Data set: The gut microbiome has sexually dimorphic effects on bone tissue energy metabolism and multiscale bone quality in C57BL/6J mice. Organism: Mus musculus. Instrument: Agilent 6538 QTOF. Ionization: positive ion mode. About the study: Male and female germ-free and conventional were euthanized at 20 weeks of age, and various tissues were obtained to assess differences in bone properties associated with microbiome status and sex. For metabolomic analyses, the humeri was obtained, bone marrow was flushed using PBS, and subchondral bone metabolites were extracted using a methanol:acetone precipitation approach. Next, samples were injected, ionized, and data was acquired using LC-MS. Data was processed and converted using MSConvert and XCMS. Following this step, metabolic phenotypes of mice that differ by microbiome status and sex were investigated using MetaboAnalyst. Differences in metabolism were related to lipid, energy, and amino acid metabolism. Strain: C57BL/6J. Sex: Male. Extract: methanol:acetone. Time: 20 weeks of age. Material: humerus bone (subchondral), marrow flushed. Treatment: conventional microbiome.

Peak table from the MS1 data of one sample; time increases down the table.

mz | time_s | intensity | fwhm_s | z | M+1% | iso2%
128.948 | 802 | 1.5e3 | 37 | - | - | -
166.133 | 802 | 1.1e3 | 11 | - | - | -
104.104 | 804 | 1.7e3 | 5 | - | - | -
138.101 | 805 | 8.3e3 | 11 | - | - | -
102.123 | 805 | 1.5e3 | 8 | - | - | -
113.935 | 805 | 1.5e3 | 27 | - | - | -
226.152 | 805 | 1.5e3 | 49 | - | - | -
110.974 | 805 | 8.4e2 | 11 | - | - | -
124.148 | 807 | 1.6e3 | 7 | - | - | -
100.074 | 807 | 1.4e3 | 19 | - | - | -
244.910 | 808 | 1.7e3 | 10 | - | - | -
634.349 | 808 | 1.3e3 | 10 | - | - | -
256.902 | 808 | 1.1e3 | 15 | - | - | -
134.891 | 808 | 9.6e2 | 22 | - | - | -
143.991 | 809 | 2.0e3 | 14 | - | - | -
243.936 | 809 | 1.3e3 | 37 | - | - | -
220.927 | 809 | 1.3e3 | 8 | - | - | -
1243.957 | 809 | 1.1e3 | 87 | - | - | -
162.912 | 811 | 1.6e3 | 12 | - | - | -
295.188 | 811 | 1.4e3 | 63 | - | - | -
109.073 | 811 | 1.2e3 | 12 | - | - | -
240.953 | 811 | 8.9e2 | 12 | - | - | -
139.104 | 812 | 1.5e3 | 18 | - | - | -
175.915 | 812 | 8.9e2 | 15 | - | - | -
107.006 | 815 | 1.2e3 | 7 | - | - | -
193.972 | 815 | 9.9e2 | 5 | - | - | -
134.940 | 815 | 8.8e2 | 11 | - | - | -
269.129 | 816 | 8.0e2 | 8 | - | - | -
205.900 | 817 | 1.7e3 | 15 | - | - | -
124.152 | 817 | 1.6e3 | 41 | - | - | -
114.088 | 817 | 1.3e3 | 19 | - | - | -
102.937 | 819 | 1.3e3 | 40 | - | - | -
353.263 | 820 | 2.0e3 | 99 | - | - | -
285.276 | 820 | 1.9e3 | 40 | - | - | -
116.928 | 820 | 1.3e3 | 15 | - | - | -
267.113 | 820 | 1.2e3 | 8 | - | - | -
198.909 | 820 | 1.1e3 | 31 | - | - | -
123.154 | 820 | 7.2e2 | 8 | - | - | -
158.959 | 823 | 1.5e3 | 19 | - | - | -
425.210 | 823 | 1.1e3 | 18 | - | - | -
